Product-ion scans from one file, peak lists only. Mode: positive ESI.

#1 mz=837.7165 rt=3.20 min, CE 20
strong (>30%): 152.0711
medium (5-30%): 153.0745 328.1040 384.0614
weak (<5%): 98.0346 151.1048 243.0292 247.9257 284.8976 284.9148 350.8669 359.1118 423.7393 424.6885 455.2937 474.3132 693.1537 754.7370 756.3180 794.2626 804.6259 814.5145

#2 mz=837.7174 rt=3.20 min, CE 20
strong (>30%): 152.0708
medium (5-30%): 328.1028 517.1166
weak (<5%): 153.0743 178.2274 382.0242 384.0611 693.1490

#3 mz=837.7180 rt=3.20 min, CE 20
strong (>30%): 152.0708
medium (5-30%): 153.0743 328.1030 517.1157
weak (<5%): 123.0580 319.0741 384.0623 505.2903 626.5554 630.3209 743.1762 771.4152

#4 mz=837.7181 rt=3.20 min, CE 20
strong (>30%): 152.0708
medium (5-30%): 153.0741 328.1028 517.1157
weak (<5%): 182.9711 227.0540 228.2359 284.8190 286.1773 295.9168 384.0616 402.6700 418.9755 443.0995 546.1322 693.1526 796.4826

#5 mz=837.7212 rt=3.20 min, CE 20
strong (>30%): 152.0709
medium (5-30%): 178.2281 328.1041 517.1144 693.1490
weak (<5%): 58.9675 66.0322 153.0742 257.9242 349.1936 354.0536 388.0636 392.8572 474.9858 531.3820 660.7804

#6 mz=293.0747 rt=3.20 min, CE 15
strong (>30%): 293.0747
medium (5-30%): 161.0324
weak (<5%): 130.0501 180.0883

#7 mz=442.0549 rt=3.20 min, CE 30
strong (>30%): 224.0007
medium (5-30%): 114.0664 266.0114
weak (<5%): 115.0697 134.0603 278.0114

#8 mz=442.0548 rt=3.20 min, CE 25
strong (>30%): 224.0006
medium (5-30%): 114.0664 266.0113 382.0223
weak (<5%): 115.0697 278.0114

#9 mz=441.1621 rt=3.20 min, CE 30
strong (>30%): 114.0661
medium (5-30%): 224.0006
weak (<5%): 114.0913 265.0033 291.0190

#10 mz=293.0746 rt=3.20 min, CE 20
strong (>30%): 161.0323 293.0747

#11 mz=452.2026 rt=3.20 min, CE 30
strong (>30%): 216.1378 276.1703 452.2022
medium (5-30%): 277.1739
weak (<5%): 217.1411 252.9697 279.9571 281.9952 297.0392 297.9678 305.9697 392.1699

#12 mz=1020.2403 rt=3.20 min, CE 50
strong (>30%): 208.0283 226.0389 278.0339
medium (5-30%): 152.0706 162.9916 176.0575 178.2298 190.0175 250.0384 262.0387 286.0386 296.0443 304.0504 306.0284 466.0696 550.6142 892.3608
weak (<5%): 144.9812 200.9576 241.0464 778.9907 887.4029

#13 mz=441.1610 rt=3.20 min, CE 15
strong (>30%): 114.0661
weak (<5%): 224.0003 382.0217

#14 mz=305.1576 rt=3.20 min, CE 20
strong (>30%): 305.1576
medium (5-30%): 278.0340
weak (<5%): 128.9861 134.0602 144.9811 146.9967 162.9917 208.0285 226.0390 236.0235 250.0392 259.2426 262.0386 278.0126 296.0448

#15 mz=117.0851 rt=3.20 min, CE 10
strong (>30%): 117.0851
weak (<5%): 89.0902 98.9868

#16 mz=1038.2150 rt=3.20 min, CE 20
strong (>30%): 384.0227 402.0332
medium (5-30%): 226.0010 268.0118 535.0860
weak (<5%): 152.0706 280.0116 296.0065

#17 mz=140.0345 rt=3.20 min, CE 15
strong (>30%): 140.0345
weak (<5%): 116.9720 122.0240

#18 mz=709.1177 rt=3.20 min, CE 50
strong (>30%): 134.0602 224.0006
weak (<5%): 205.9901 266.0113 278.0113

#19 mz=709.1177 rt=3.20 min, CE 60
strong (>30%): 134.0602 224.0006
medium (5-30%): 205.9901
weak (<5%): 196.0058 242.0113

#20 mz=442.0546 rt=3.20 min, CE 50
strong (>30%): 134.0602 224.0005
medium (5-30%): 114.0664 205.9900
weak (<5%): 115.0697 242.0112 266.0112

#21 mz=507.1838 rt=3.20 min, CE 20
strong (>30%): 180.0882

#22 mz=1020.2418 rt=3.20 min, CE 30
strong (>30%): 208.0284 278.0339 306.0288 366.0499 384.0606
medium (5-30%): 152.0707 226.0390 250.0389 262.0390 286.0390 287.0392 290.0336 296.0446 304.0496 324.0390 330.0290 348.0398 517.1135

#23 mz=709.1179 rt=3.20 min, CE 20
strong (>30%): 224.0006 382.0223
medium (5-30%): 400.0329
weak (<5%): 266.0113 533.0858

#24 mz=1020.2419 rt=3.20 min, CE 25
strong (>30%): 306.0291 366.0503 384.0609 517.1138
medium (5-30%): 208.0284 226.0390 250.0390 278.0340 304.0496 324.0396 330.0288
weak (<5%): 152.0707 262.0391 286.0390 348.0393

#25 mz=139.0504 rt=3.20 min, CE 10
strong (>30%): 139.0505
medium (5-30%): 122.0240
weak (<5%): 122.0604

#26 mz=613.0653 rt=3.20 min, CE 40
strong (>30%): 303.9801 321.9907
medium (5-30%): 208.0283 222.0076 224.0233 226.0388 240.0182 242.0338 278.0338 285.9695
weak (<5%): 206.0127 249.0548 250.0390 262.0388 306.0287

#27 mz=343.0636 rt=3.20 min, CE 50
strong (>30%): 166.0860
medium (5-30%): 148.0754 166.1223 167.0313 167.0894 167.9739 210.9799 216.9792
weak (<5%): 56.9645 70.0648 84.0804 85.0281 114.0658 170.9736 172.0053 185.0294 192.9693 198.9686

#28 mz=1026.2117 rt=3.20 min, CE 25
strong (>30%): 152.0708
medium (5-30%): 368.9934 372.0197 390.0302 396.9882
weak (<5%): 280.9776 308.9728 316.0302 328.0303 344.0254 407.0730 523.0845 548.0527

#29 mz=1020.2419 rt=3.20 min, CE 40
strong (>30%): 208.0285 226.0389 278.0339 306.0289
medium (5-30%): 152.0709 250.0391 262.0391 286.0390 290.0340 296.0446 304.0498 324.0392
weak (<5%): 236.0232 268.0497 280.0496 330.0288

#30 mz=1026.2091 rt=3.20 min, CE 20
strong (>30%): 152.0708
medium (5-30%): 368.9933 372.0197 390.0301 396.9882 523.0836 548.0518
weak (<5%): 328.0302 372.0674

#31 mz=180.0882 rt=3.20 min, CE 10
strong (>30%): 180.0885
weak (<5%): 105.0338

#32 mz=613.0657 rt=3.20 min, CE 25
strong (>30%): 303.9802 321.9908 437.0331
medium (5-30%): 285.9697 306.0289 366.0500 384.0607 533.1085
weak (<5%): 208.0284 278.0340

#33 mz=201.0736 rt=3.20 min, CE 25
strong (>30%): 158.9882 201.0737
medium (5-30%): 132.9697 182.9995
weak (<5%): 115.9825 116.9749 132.9592 137.9645 140.9777 155.9749 158.0042 177.9566

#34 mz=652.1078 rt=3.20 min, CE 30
strong (>30%): 224.0006 252.9908 344.0330 385.0331
medium (5-30%): 210.9802 264.9908 276.9908 292.9858 325.0119 343.0226 371.0178 382.0220 397.0328 476.0753
weak (<5%): 134.0603 238.9753 266.0112 301.0274 319.0377 326.0227 369.0018 425.0280

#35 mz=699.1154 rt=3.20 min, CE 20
strong (>30%): 152.0708
medium (5-30%): 328.0297 368.9933 372.0199 372.0666 390.0301 396.9883
weak (<5%): 280.9773 308.9723 310.0667 316.0298 344.0246 350.9829 365.1091 407.0719 414.0303 523.0829 548.0524

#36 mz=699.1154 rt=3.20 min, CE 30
strong (>30%): 152.0707
medium (5-30%): 134.0602 280.9773 310.0667 316.0296 344.0245 372.0199 372.0659 390.0301
weak (<5%): 110.0602 194.9769 252.9824 256.0562 264.9823 274.0189 286.0190 298.0190 298.0667 308.9722 328.0297 368.9931 407.0720

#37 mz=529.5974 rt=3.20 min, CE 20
strong (>30%): 366.0498
medium (5-30%): 152.0707 278.0337 287.0390
weak (<5%): 335.0500 384.0605 385.0639

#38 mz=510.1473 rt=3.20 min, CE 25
strong (>30%): 152.0709
weak (<5%): 208.0285 224.0009 278.0341 306.0295 328.1038 384.0616

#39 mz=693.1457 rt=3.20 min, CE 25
strong (>30%): 208.0281 226.0387 278.0337 306.0287 366.0499 384.0605
medium (5-30%): 250.0388 262.0388 286.0388 290.0338 296.0444 304.0495 324.0393 330.0288 348.0394 517.1136
weak (<5%): 236.0231 268.0494 276.0544 280.0494 282.0286 292.0495

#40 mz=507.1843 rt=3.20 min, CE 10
strong (>30%): 180.0882

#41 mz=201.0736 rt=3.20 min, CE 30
strong (>30%): 158.9882
medium (5-30%): 115.9826 132.9697 140.9776 201.0738
weak (<5%): 114.9484 116.9749 131.9742 132.9590 137.9644 155.9750 177.9566 182.9994

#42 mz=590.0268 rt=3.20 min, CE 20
strong (>30%): 382.0227
medium (5-30%): 224.0009 334.0378 400.0333 510.0701

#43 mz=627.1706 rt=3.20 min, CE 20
strong (>30%): 306.0287 366.0497 384.0604
medium (5-30%): 208.0282 226.0388 278.0336 300.0756 304.0492 318.0862 324.0392 627.1712
weak (<5%): 250.0387 296.0445 330.0284 348.0396 386.0765 402.0716

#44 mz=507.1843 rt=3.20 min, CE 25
strong (>30%): 180.0883

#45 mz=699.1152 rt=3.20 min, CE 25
strong (>30%): 152.0707
medium (5-30%): 280.9773 310.0667 316.0296 328.0297 344.0246 368.9932 372.0197 372.0664 390.0301
weak (<5%): 134.0602 256.0561 298.0190 298.0667 308.9722 350.9829 396.9882 407.0719

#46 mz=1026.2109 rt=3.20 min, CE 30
strong (>30%): 152.0708
medium (5-30%): 280.9771 316.0298 372.0197 390.0301
weak (<5%): 110.0601 134.0602 308.9723 328.0302 344.0247 350.9842 368.9941 396.9886 407.0732

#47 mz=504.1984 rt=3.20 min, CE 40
strong (>30%): 160.0759
medium (5-30%): 152.0709

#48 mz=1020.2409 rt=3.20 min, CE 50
strong (>30%): 208.0282 226.0387 278.0337
medium (5-30%): 128.9859 144.9809 162.9914 250.0387 262.0384 296.0443 304.0496 306.0286
weak (<5%): 146.9963 152.0707 190.0180 236.0230 286.0389 302.0331

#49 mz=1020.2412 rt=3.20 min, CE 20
strong (>30%): 366.0499 384.0607 517.1134
medium (5-30%): 278.0335 306.0286 693.1450
weak (<5%): 152.0705 208.0282 324.0394 330.0285

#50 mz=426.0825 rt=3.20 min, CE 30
strong (>30%): 208.0284 226.0390 250.0391 278.0339 306.0290
medium (5-30%): 226.9988 262.0391 286.0391 290.0340 296.0446 304.0497 324.0395
weak (<5%): 236.0234 268.0496 276.0548 280.0496 288.0184 292.0497 302.0340 330.0291 366.0503 384.0606

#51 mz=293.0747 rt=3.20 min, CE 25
strong (>30%): 161.0323 293.0747

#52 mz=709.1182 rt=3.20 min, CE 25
strong (>30%): 224.0006
medium (5-30%): 266.0113 382.0224
weak (<5%): 400.0330

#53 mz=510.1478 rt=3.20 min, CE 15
strong (>30%): 152.0709
medium (5-30%): 328.1035 384.0607
weak (<5%): 334.0620 366.0505 382.0245

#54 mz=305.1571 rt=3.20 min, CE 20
strong (>30%): 305.1574
medium (5-30%): 278.0339
weak (<5%): 128.9861 134.0602 144.9811 146.9967 160.0799 162.9916 169.9774 181.0022 208.0283 216.0690 224.0005 226.0390 250.0390 254.0338 259.2422 262.0390 268.0496 278.0119 280.0496 296.0446

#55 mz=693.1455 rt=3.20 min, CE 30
strong (>30%): 208.0281 226.0387 250.0387 278.0337 306.0286 366.0499
medium (5-30%): 236.0230 262.0387 276.0544 286.0388 290.0337 292.0494 296.0443 304.0494 324.0392 330.0287 348.0393 384.0605
weak (<5%): 264.0181 268.0494 280.0494 302.0337

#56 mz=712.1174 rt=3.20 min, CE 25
strong (>30%): 226.9993 385.0216
medium (5-30%): 226.0014 245.0100 268.0122 269.0100 281.0100 403.0323
weak (<5%): 254.9941 280.0122 282.9892 297.0052 309.0052 323.0208 384.0234 402.0340 536.0855

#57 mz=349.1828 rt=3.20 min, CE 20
strong (>30%): 349.1838
medium (5-30%): 174.0529
weak (<5%): 326.0664

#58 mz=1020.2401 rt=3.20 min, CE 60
strong (>30%): 208.0281 226.0387
medium (5-30%): 128.9860 144.9810 162.9915 250.0389 278.0342
weak (<5%): 56.9648 84.9596 98.9753 110.0598 110.9753 116.9858 126.9703 146.9964 152.0706 228.0180 236.0229

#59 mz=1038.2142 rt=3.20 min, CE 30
strong (>30%): 226.0012 268.0118 384.0230
medium (5-30%): 152.0707 208.9989 224.0006 227.0088 253.9964 280.0118 292.0118 296.0069 298.0226 304.0120 308.0066 366.0124 402.0336
weak (<5%): 225.0039 264.0174 281.9906 320.0075 322.0235 326.0182

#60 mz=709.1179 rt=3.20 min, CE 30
strong (>30%): 224.0005
medium (5-30%): 266.0112 382.0222
weak (<5%): 278.0112

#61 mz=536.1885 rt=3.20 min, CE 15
strong (>30%): 209.0925
medium (5-30%): 192.0660
weak (<5%): 226.9991 385.0215

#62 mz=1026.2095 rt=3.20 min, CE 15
strong (>30%): 152.0707 390.0299 548.0514
medium (5-30%): 372.0190 396.9880 523.0825
weak (<5%): 328.0294 365.1097 368.9934 372.0664 523.1299 541.0926 699.1158

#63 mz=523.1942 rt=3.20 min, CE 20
strong (>30%): 178.0868 196.0974
medium (5-30%): 152.0711 256.0566 298.0677 310.0676 365.1096 372.0207 372.0675 390.0313
weak (<5%): 268.0569 270.0359 326.0622 328.0783 344.0256 354.0576 407.0728

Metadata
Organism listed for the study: Homo sapiens
Title: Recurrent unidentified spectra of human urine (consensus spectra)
